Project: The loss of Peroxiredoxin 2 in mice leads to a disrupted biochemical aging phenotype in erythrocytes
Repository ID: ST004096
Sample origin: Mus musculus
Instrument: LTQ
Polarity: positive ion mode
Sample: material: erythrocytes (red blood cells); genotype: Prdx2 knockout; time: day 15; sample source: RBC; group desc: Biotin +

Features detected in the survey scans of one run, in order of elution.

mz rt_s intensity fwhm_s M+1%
870.4 369 2.0e4 6 -
755.5 369 1.9e4 5 -
878.5 369 1.8e4 5 -
703.1 369 1.5e4 7 -
525.0 369 1.2e4 3 -
566.8 369 9.6e3 4 -
746.4 369 5.5e4 6 -
336.9 369 3.6e4 10 -
856.3 369 2.9e4 3 -
831.5 369 2.9e4 6 -
495.8 369 2.8e4 6 -
770.4 369 2.7e4 8 -
361.4 369 2.3e4 13 -
237.0 369 2.3e4 6 -
848.5 369 1.8e4 2 -
242.2 369 1.5e4 6 -
561.5 369 1.5e4 2 -
705.3 369 1.4e4 5 -
483.8 369 5.8e4 2 -
824.0 369 4.7e4 4 -
435.2 369 4.6e4 4 -
304.0 369 3.8e4 6 -
432.4 369 3.6e4 4 -
375.1 369 3.4e4 2 -
802.4 369 3.4e4 3 -
189.0 369 3.4e4 9 -
615.4 369 3.2e4 2 63
822.6 369 2.9e4 9 -
718.5 369 1.9e4 11 -
883.4 369 1.7e4 2 -
403.5 369 1.7e4 6 -
508.2 369 1.7e4 10 -
547.3 369 1.7e4 6 -
821.2 369 1.6e4 8 -
459.5 369 1.6e4 5 -
756.3 369 1.5e4 4 -
315.0 369 1.5e4 2 -
607.3 369 1.4e4 4 -
863.5 369 1.4e4 3 -
617.6 369 1.3e4 2 -
920.5 369 1.2e4 4 -
455.3 369 9.7e3 4 -
593.5 370 3.3e4 2 -
313.2 370 2.7e4 4 -
453.5 370 2.7e4 2 -
321.0 370 2.1e4 6 -
838.3 370 2.1e4 2 -
436.8 370 2.1e4 4 -
305.5 370 2.0e4 5 -
733.5 370 1.4e4 8 -
386.3 370 1.4e4 3 -
315.7 370 1.2e4 4 -
924.4 370 1.1e4 3 -
575.5 370 1.1e4 3 -
312.4 370 3.1e4 6 -
334.4 370 2.8e4 2 -
404.6 370 2.7e4 6 -
485.1 370 2.2e4 4 -
554.5 370 1.9e4 4 -
846.4 370 1.8e4 7 -
524.4 370 1.6e4 2 -
865.6 370 1.5e4 5 -
474.1 370 1.5e4 4 -
909.7 370 1.5e4 9 -
565.7 370 1.4e4 4 -
664.4 370 1.3e4 8 -
531.7 370 1.1e4 4 -
892.4 371 4.2e4 7 -
304.5 371 4.2e4 5 -
400.9 371 4.1e4 2 -
571.5 371 3.9e4 2 -
333.9 371 2.2e4 13 -
493.3 371 1.9e4 5 -
349.2 371 1.6e4 7 -
604.8 371 1.4e4 2 -
512.4 371 1.3e4 2 -
518.7 371 1.3e4 2 -
302.8 371 6.1e4 10 -
549.5 371 4.1e4 3 -
237.5 371 2.8e4 4 -
489.4 371 2.6e4 4 -
318.7 371 2.5e4 4 -
553.5 371 2.4e4 2 -
265.1 371 2.3e4 24 -
486.3 371 1.7e4 4 -
480.4 371 1.5e4 4 -
468.3 371 1.4e4 3 -
636.1 371 1.3e4 3 -
139.2 371 1.1e4 6 -
648.0 371 1.0e4 3 -
179.1 371 7.0e4 16 -
527.4 371 5.3e4 2 -
413.5 371 4.9e4 9 -
816.6 371 4.4e4 6 -
283.0 371 3.5e4 10 -
885.8 371 2.4e4 5 -
676.5 371 2.3e4 2 -
880.4 371 2.2e4 4 71
497.3 371 1.6e4 8 -
858.5 371 1.6e4 9 -
803.7 372 6.5e4 5 -
278.3 372 3.8e4 9 -
868.5 372 3.8e4 6 -
506.3 372 3.1e4 4 -
382.2 372 3.0e4 13 -
549.9 372 2.9e4 2 -
298.2 372 2.9e4 5 -
886.4 372 2.0e4 3 -
386.4 372 2.0e4 15 -
470.1 372 1.9e4 15 -
777.4 372 1.7e4 3 -
541.5 372 1.4e4 4 -
472.7 372 1.3e4 4 -
379.2 372 1.2e4 3 -
724.3 372 5.7e4 4 62
817.7 372 4.3e4 8 -
498.2 372 2.9e4 13 -
256.2 372 2.5e4 10 -
882.6 372 2.2e4 2 -
277.0 372 1.9e4 8 -
458.4 372 1.7e4 5 -
540.4 372 1.5e4 6 -
443.7 372 1.3e4 4 -
580.0 372 1.2e4 3 -
338.2 373 6.9e4 2 -
772.5 373 5.2e4 7 75
426.2 373 5.1e4 12 -
427.1 373 4.0e4 2 -
306.1 373 3.6e4 8 -
496.1 373 3.4e4 6 -
362.2 373 3.0e4 7 -
842.0 373 2.5e4 2 -
476.7 373 2.2e4 4 -
340.3 373 1.9e4 4 -
321.5 373 1.7e4 7 -
346.1 373 1.7e4 4 -
500.6 373 1.7e4 4 -
389.2 373 1.6e4 6 -
577.9 373 1.6e4 5 -
552.5 373 1.5e4 7 -
744.3 373 1.1e4 3 -
520.2 373 1.0e4 5 -
760.4 373 9.8e3 3 -
747.8 373 3.6e4 2 -
840.3 373 3.5e4 2 -
323.0 373 2.9e4 5 -
475.2 373 2.6e4 4 -
869.5 373 2.6e4 6 -
839.5 373 2.3e4 4 -
454.1 373 2.3e4 2 -
666.2 373 2.3e4 5 -
507.3 373 2.2e4 6 -
854.6 373 1.9e4 3 -
429.3 373 1.9e4 15 -
532.3 373 1.8e4 8 -
865.0 373 1.6e4 4 -
558.3 373 1.4e4 4 -
538.1 373 1.3e4 2 -
482.3 373 1.3e4 4 -
748.5 373 7.1e4 6 56
796.5 373 6.9e4 4 60
336.6 373 4.1e4 11 -
834.5 373 3.8e4 6 -
818.6 373 3.8e4 4 -
833.6 373 3.6e4 4 -
489.8 373 3.4e4 5 -
220.9 373 3.4e4 4 -
318.2 373 2.7e4 3 -
250.2 373 2.6e4 8 -
838.6 373 2.5e4 3 -
483.2 373 2.4e4 5 -
921.1 373 2.1e4 2 -
249.2 373 1.6e4 8 -
118.3 373 1.2e4 4 -
515.7 373 1.2e4 2 -
555.0 373 1.0e4 3 -
779.6 373 9.7e3 3 -
302.2 374 5.7e4 12 -
413.0 374 5.1e4 6 -
408.5 374 3.5e4 9 -
904.3 374 3.0e4 3 75
505.2 374 2.8e4 6 -
547.5 374 2.7e4 5 -
301.2 374 2.7e4 11 -
284.2 374 2.6e4 9 -
720.0 374 2.2e4 4 -
555.7 374 2.0e4 2 -
415.1 374 1.9e4 6 -
494.3 374 1.8e4 2 -
919.5 374 1.8e4 4 -
844.9 374 1.8e4 4 -
843.4 374 1.8e4 6 -
276.1 374 1.7e4 6 -
388.1 374 1.7e4 6 -
255.9 374 1.7e4 3 -
514.3 374 1.6e4 8 -
465.3 374 1.5e4 2 -
363.2 374 1.4e4 12 -
481.5 374 1.3e4 5 -
345.1 374 1.3e4 9 -
440.1 374 4.9e4 8 -
425.3 374 4.1e4 6 -
191.1 374 3.5e4 12 -
835.5 374 3.5e4 3 -
832.2 374 3.3e4 5 -
439.2 374 3.1e4 5 -
608.3 374 3.0e4 7 -
272.1 374 2.4e4 12 -
542.2 374 2.3e4 5 -
714.4 374 2.1e4 4 -
368.4 374 2.0e4 17 -
523.2 374 1.8e4 5 -
738.5 374 1.8e4 2 -
459.2 374 1.6e4 6 -
521.1 374 1.5e4 3 -
569.4 374 1.5e4 4 -
711.3 374 1.2e4 3 -
850.4 375 4.1e4 5 -
504.4 375 2.8e4 6 -
227.1 375 2.8e4 27 -
384.4 375 2.8e4 6 -
328.0 375 2.8e4 6 -
774.5 375 2.6e4 9 -
294.1 375 2.4e4 6 -
776.4 375 2.4e4 3 -
488.9 375 2.4e4 7 -
310.4 375 2.2e4 9 -
509.2 375 2.1e4 7 -
871.7 375 1.9e4 4 -
551.6 375 1.9e4 4 -
529.3 375 1.8e4 7 -
743.5 375 1.6e4 4 -
874.1 375 1.4e4 4 -
616.1 375 1.3e4 4 -
534.1 375 1.3e4 5 -
618.7 375 1.2e4 3 -
722.5 375 1.1e4 4 -
856.2 375 6.9e4 7 62
818.4 375 5.7e4 4 65
858.0 375 5.5e4 3 -
212.1 375 4.6e4 23 -
280.1 375 4.2e4 6 -
409.6 375 4.1e4 6 -
424.8 375 3.9e4 3 -
531.3 375 3.1e4 6 -
232.1 375 2.9e4 16 -
848.4 375 2.9e4 6 -
888.1 375 2.9e4 3 -
706.9 375 2.7e4 3 69
282.1 375 2.6e4 6 -
879.9 375 2.4e4 4 -
335.1 375 2.1e4 7 -
740.4 375 1.9e4 4 -
884.3 375 1.7e4 3 -
238.1 375 1.7e4 4 -
348.4 375 1.6e4 4 -
370.2 375 1.3e4 4 -
652.2 375 1.2e4 3 -
307.0 376 6.6e4 9 -
407.2 376 6.2e4 7 -
876.5 376 5.7e4 5 55
825.0 376 4.5e4 4 -
219.0 376 4.3e4 12 -
705.5 376 4.2e4 4 -
193.0 376 4.1e4 10 -
432.3 376 3.3e4 7 -
415.5 376 3.0e4 2 -
782.4 376 2.8e4 2 -
311.2 376 2.7e4 5 -
798.5 376 2.4e4 4 -
377.3 376 2.4e4 5 -
480.0 376 2.3e4 2 -
518.4 376 2.3e4 4 -
438.2 376 2.2e4 2 -
658.3 376 2.1e4 6 -
719.6 376 2.1e4 8 -
314.1 376 2.1e4 16 -
258.1 376 2.1e4 4 -
293.0 376 2.0e4 10 -
491.5 376 1.9e4 3 -
759.5 376 1.9e4 3 -
550.1 376 1.7e4 3 -
586.2 376 1.7e4 4 -
464.4 376 1.5e4 5 -
266.3 376 1.4e4 9 -
463.4 376 1.3e4 2 -
611.4 376 1.3e4 4 -
471.2 376 1.2e4 2 -
792.5 376 7.2e4 4 54
827.7 376 5.7e4 3 -
860.7 376 3.8e4 3 -
381.7 376 2.8e4 3 -
510.2 376 2.6e4 8 -
868.2 376 2.4e4 1 -
703.6 376 2.4e4 3 -
520.5 376 2.3e4 7 -
414.3 376 2.3e4 2 -
367.4 376 2.2e4 5 -
742.4 376 2.2e4 5 -
322.3 376 2.2e4 4 -
312.3 376 2.0e4 4 -
895.8 376 1.8e4 3 -
575.1 376 1.8e4 4 -
867.6 376 1.8e4 3 -
321.0 376 1.7e4 2 -
898.6 376 1.6e4 5 -
777.5 376 1.6e4 4 -
872.5 376 1.6e4 6 -
663.4 376 1.3e4 5 -
457.4 376 1.2e4 5 -
378.5 376 1.1e4 9 -
566.8 376 1.0e4 5 -
835.1 376 6.9e4 3 54
431.4 376 6.0e4 2 -
851.4 376 5.5e4 3 -
750.5 376 5.3e4 2 -
503.2 376 4.3e4 4 -
857.3 376 4.1e4 2 -
842.5 376 3.9e4 5 -
479.0 376 3.6e4 5 -
820.5 376 3.6e4 2 30
104.2 376 3.6e4 5 -
841.5 376 3.5e4 2 -
778.5 376 3.4e4 2 -
836.6 376 3.3e4 6 -
800.8 376 3.1e4 2 -
405.0 376 3.0e4 4 -
268.1 376 3.0e4 15 -
823.3 376 2.9e4 5 -
273.2 376 2.9e4 7 -
533.3 376 2.9e4 2 -
808.0 376 2.7e4 1 -
387.3 376 2.4e4 4 -
862.9 376 2.3e4 2 -
453.3 376 2.3e4 2 -
874.4 376 2.2e4 4 -
527.1 376 2.1e4 3 -
315.1 376 2.0e4 4 -
404.0 376 2.0e4 2 -
702.5 376 2.0e4 4 -
875.2 376 1.9e4 2 -
717.4 376 1.8e4 2 -
446.1 376 1.8e4 3 -
497.0 376 1.7e4 5 -
340.5 376 1.7e4 4 -
444.2 376 1.6e4 6 -
780.5 376 1.4e4 4 -
879.4 376 1.3e4 3 -
541.6 376 1.2e4 2 -
920.3 376 1.2e4 4 -
351.2 376 1.2e4 5 -
723.3 376 1.1e4 2 -
667.5 376 1.0e4 3 -
495.1 377 4.5e4 2 -
834.2 377 4.3e4 3 -
103.2 377 3.9e4 25 -
304.9 377 3.4e4 10 -
251.1 377 3.2e4 22 -
320.1 377 2.8e4 4 -
801.9 377 2.8e4 6 -
838.3 377 2.6e4 2 -
406.1 377 2.5e4 10 -
464.0 377 2.3e4 3 -
840.2 377 2.3e4 2 -
539.9 377 2.3e4 4 -
681.7 377 2.1e4 1 -
416.3 377 2.0e4 10 -
388.3 377 1.8e4 3 -
659.2 377 1.8e4 2 -
610.2 377 1.8e4 4 -
671.1 377 1.4e4 6 -
752.7 377 1.2e4 3 -
493.3 377 1.2e4 2 -
248.7 377 1.1e4 4 -
883.2 377 1.1e4 2 -
256.1 377 3.1e4 12 -
239.1 377 2.8e4 19 -
403.3 377 2.6e4 6 -
383.4 377 2.1e4 10 -
379.3 377 1.8e4 2 -
400.3 377 1.5e4 9 -
450.9 377 1.4e4 7 -
563.6 377 1.3e4 3 -
805.1 377 4.3e4 10 -
226.2 377 3.2e4 3 -
332.8 377 2.5e4 8 -
300.0 377 2.4e4 18 -
320.6 377 2.4e4 8 -
450.0 377 2.2e4 2 -
903.9 377 1.9e4 5 53
454.0 378 6.4e4 3 34
410.1 378 6.3e4 10 -
130.2 378 5.7e4 4 -
322.7 378 2.7e4 2 -
308.0 378 2.3e4 5 -
398.1 378 1.7e4 3 -
343.9 378 1.5e4 5 -
346.2 378 1.4e4 4 -
523.5 378 1.0e4 2 -
917.9 378 9.9e3 1 -
